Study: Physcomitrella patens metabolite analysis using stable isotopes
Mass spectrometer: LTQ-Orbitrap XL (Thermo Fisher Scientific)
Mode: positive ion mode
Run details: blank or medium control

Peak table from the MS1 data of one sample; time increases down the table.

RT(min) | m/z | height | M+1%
12.58 | 150.044 | 3.1e3 | -
12.62 | 209.024 | 2.3e4 | -
12.62 | 321.012 | 1.1e4 | -
12.62 | 110.522 | 6.4e3 | -
12.62 | 269.064 | 4.1e3 | -
12.62 | 111.522 | 3.0e3 | -
12.62 | 205.030 | 3.0e3 | -
12.66 | 219.608 | 1.9e4 | -
12.66 | 167.055 | 1.3e4 | -
12.66 | 443.215 | 6.2e3 | -
12.66 | 578.988 | 3.8e3 | -
12.66 | 197.655 | 3.6e3 | -
12.66 | 205.026 | 2.8e3 | -
12.66 | 272.020 | 2.7e3 | -
12.70 | 217.957 | 3.0e4 | -
12.70 | 309.167 | 2.4e4 | -
12.70 | 186.981 | 1.6e4 | -
12.70 | 155.087 | 1.1e4 | -
12.70 | 100.510 | 9.4e3 | -
12.70 | 224.139 | 9.2e3 | -
12.70 | 201.008 | 8.2e3 | -
12.70 | 232.994 | 7.8e3 | -
12.70 | 232.967 | 7.5e3 | -
12.70 | 251.054 | 7.3e3 | -
12.70 | 282.999 | 7.0e3 | -
12.70 | 187.957 | 6.2e3 | -
12.70 | 232.991 | 6.1e3 | -
12.70 | 189.962 | 5.9e3 | -
12.70 | 113.017 | 5.7e3 | -
12.70 | 232.969 | 5.1e3 | -
12.70 | 145.049 | 4.0e3 | -
12.70 | 188.628 | 2.9e3 | -
12.70 | 232.960 | 2.8e3 | -
12.74 | 232.984 | 1.3e4 | -
12.74 | 194.118 | 1.0e4 | -
12.74 | 298.186 | 8.8e3 | -
12.74 | 268.139 | 6.8e3 | -
12.74 | 174.541 | 6.6e3 | -
12.74 | 296.170 | 4.8e3 | -
12.74 | 232.993 | 4.2e3 | -
12.79 | 251.050 | 1.3e4 | -
12.87 | 459.171 | 1.5e4 | 17
12.87 | 476.197 | 6.7e3 | -
12.91 | 137.046 | 2.1e4 | -
12.91 | 152.057 | 2.0e4 | -
12.91 | 112.018 | 1.3e4 | -
12.95 | 224.055 | 4.1e3 | -
13.00 | 214.517 | 2.9e4 | -
13.00 | 171.029 | 1.0e4 | -
13.00 | 433.007 | 7.0e3 | -
13.00 | 682.183 | 6.9e3 | -
13.00 | 355.064 | 6.8e3 | -
13.00 | 468.047 | 4.7e3 | -
13.00 | 163.060 | 3.8e3 | -
13.04 | 181.988 | 2.6e4 | -
13.04 | 100.510 | 2.6e4 | -
13.04 | 385.993 | 2.6e4 | -
13.04 | 281.001 | 2.5e4 | -
13.04 | 259.050 | 2.1e4 | -
13.04 | 277.009 | 1.9e4 | -
13.04 | 201.008 | 1.8e4 | -
13.04 | 297.015 | 1.8e4 | -
13.04 | 194.941 | 1.7e4 | -
13.04 | 176.930 | 1.7e4 | -
13.04 | 237.959 | 1.7e4 | -
13.04 | 156.966 | 1.6e4 | -
13.04 | 204.967 | 1.6e4 | -
13.04 | 113.017 | 1.4e4 | -
13.04 | 187.957 | 1.3e4 | -
13.04 | 330.007 | 1.2e4 | -
13.04 | 304.892 | 1.0e4 | -
13.04 | 189.958 | 1.0e4 | -
13.04 | 140.962 | 9.8e3 | -
13.04 | 310.053 | 9.4e3 | -
13.04 | 197.993 | 9.2e3 | -
13.04 | 258.983 | 8.7e3 | -
13.04 | 189.962 | 8.5e3 | -
13.04 | 266.972 | 8.3e3 | -
13.04 | 225.988 | 8.0e3 | -
13.04 | 231.984 | 7.2e3 | -
13.04 | 238.977 | 7.1e3 | -
13.04 | 145.930 | 7.0e3 | -
13.04 | 176.972 | 6.6e3 | -
13.04 | 427.020 | 6.5e3 | -
13.04 | 422.036 | 6.5e3 | -
13.04 | 353.023 | 5.8e3 | -
13.04 | 252.011 | 5.7e3 | -
13.04 | 307.999 | 5.4e3 | -
13.04 | 246.993 | 5.2e3 | -
13.04 | 397.191 | 5.1e3 | -
13.04 | 263.980 | 4.7e3 | -
13.04 | 324.069 | 4.6e3 | -
13.04 | 218.024 | 4.0e3 | -
13.04 | 248.995 | 3.9e3 | -
13.04 | 578.866 | 3.5e3 | -
13.04 | 188.629 | 3.5e3 | -
13.04 | 188.636 | 3.4e3 | -
13.04 | 310.957 | 3.3e3 | -
13.04 | 188.629 | 3.1e3 | -
13.04 | 188.639 | 3.0e3 | -
13.04 | 249.970 | 3.0e3 | -
13.04 | 188.636 | 2.9e3 | -
13.08 | 176.923 | 4.7e3 | -
13.08 | 383.145 | 3.9e3 | -
13.12 | 178.027 | 2.9e4 | -
13.12 | 223.064 | 2.6e4 | -
13.12 | 254.009 | 5.5e3 | -
13.12 | 311.030 | 5.0e3 | -
13.12 | 224.063 | 3.5e3 | -
13.16 | 284.134 | 9.0e3 | -
13.16 | 252.048 | 7.3e3 | -
13.16 | 328.093 | 3.3e3 | -
13.16 | 578.954 | 3.0e3 | -
13.16 | 322.012 | 2.7e3 | -
13.20 | 255.030 | 1.0e4 | -
13.25 | 195.993 | 1.1e4 | -
13.25 | 450.210 | 5.5e3 | -
13.25 | 391.151 | 5.3e3 | -
13.25 | 177.058 | 3.1e3 | -
13.29 | 196.154 | 1.8e4 | -
13.29 | 168.123 | 1.2e4 | -
13.29 | 206.022 | 5.9e3 | -
13.29 | 221.092 | 4.9e3 | -
13.29 | 188.092 | 4.8e3 | -
13.29 | 300.087 | 2.8e3 | -
13.33 | 237.019 | 1.7e4 | -
13.33 | 194.118 | 1.2e4 | -
13.33 | 196.038 | 7.7e3 | -
13.33 | 110.522 | 7.0e3 | -
13.33 | 182.989 | 4.7e3 | -
13.33 | 222.037 | 4.4e3 | -
13.33 | 182.982 | 3.9e3 | -
13.33 | 225.061 | 3.0e3 | -
13.37 | 135.102 | 7.9e3 | -
13.37 | 579.074 | 3.1e3 | -
13.41 | 538.127 | 7.9e3 | -
13.41 | 269.061 | 5.3e3 | -
13.45 | 110.522 | 8.2e3 | -
13.45 | 385.170 | 8.0e3 | -
13.45 | 194.042 | 6.0e3 | -
13.45 | 232.967 | 2.8e3 | -
13.50 | 116.053 | 3.4e4 | -
13.50 | 298.150 | 5.9e3 | -
13.54 | 419.182 | 3.1e3 | -
13.58 | 149.045 | 3.1e4 | -
13.58 | 217.957 | 1.3e4 | -
13.58 | 391.292 | 2.8e3 | -
13.58 | 186.953 | 2.7e3 | -
13.67 | 112.018 | 1.1e4 | -
13.67 | 232.975 | 7.3e3 | -
13.71 | 232.022 | 1.1e4 | -
13.71 | 464.373 | 6.7e3 | -
13.75 | 168.102 | 7.2e3 | -
13.75 | 424.033 | 3.1e3 | -
13.75 | 151.075 | 3.0e3 | -
13.75 | 191.947 | 2.7e3 | -
13.80 | 208.060 | 1.7e4 | -
13.80 | 112.018 | 1.2e4 | -
13.80 | 166.123 | 4.0e3 | -
13.80 | 186.981 | 3.0e3 | -
13.84 | 582.207 | 8.0e3 | -
13.84 | 232.986 | 7.7e3 | -
13.84 | 321.167 | 6.3e3 | -
13.84 | 300.108 | 5.7e3 | -
13.84 | 190.995 | 4.6e3 | -
13.88 | 110.522 | 8.5e3 | -
13.92 | 113.964 | 3.3e4 | -
13.97 | 100.112 | 1.4e4 | -
14.01 | 200.996 | 1.1e4 | -
14.01 | 417.377 | 3.8e3 | -
14.10 | 217.957 | 1.1e4 | -
14.18 | 105.091 | 1.5e4 | -
14.18 | 232.974 | 5.6e3 | -
14.18 | 122.096 | 3.7e3 | -
14.23 | 478.389 | 5.6e3 | -
14.23 | 245.035 | 5.5e3 | -
14.23 | 232.970 | 3.2e3 | -
14.23 | 112.030 | 3.0e3 | -
14.23 | 458.421 | 2.8e3 | -
14.27 | 186.981 | 3.3e3 | -
14.27 | 208.133 | 3.2e3 | -
14.31 | 112.018 | 1.4e4 | -
14.31 | 197.655 | 3.4e3 | -
14.35 | 239.149 | 2.8e3 | -
14.40 | 236.184 | 3.4e3 | -
14.44 | 345.082 | 2.2e4 | -
14.44 | 262.092 | 1.1e4 | -
14.44 | 344.990 | 4.8e3 | -
14.48 | 245.066 | 2.4e4 | -
14.48 | 227.055 | 9.3e3 | -
14.48 | 367.150 | 6.3e3 | -
14.53 | 138.112 | 1.9e4 | -
14.53 | 195.993 | 8.2e3 | -
14.53 | 413.165 | 6.3e3 | -
14.53 | 103.075 | 5.7e3 | -
14.53 | 430.192 | 4.9e3 | -
14.53 | 166.144 | 4.3e3 | -
14.57 | 110.522 | 7.2e3 | -
14.57 | 234.984 | 4.4e3 | -
14.66 | 135.101 | 5.4e3 | -
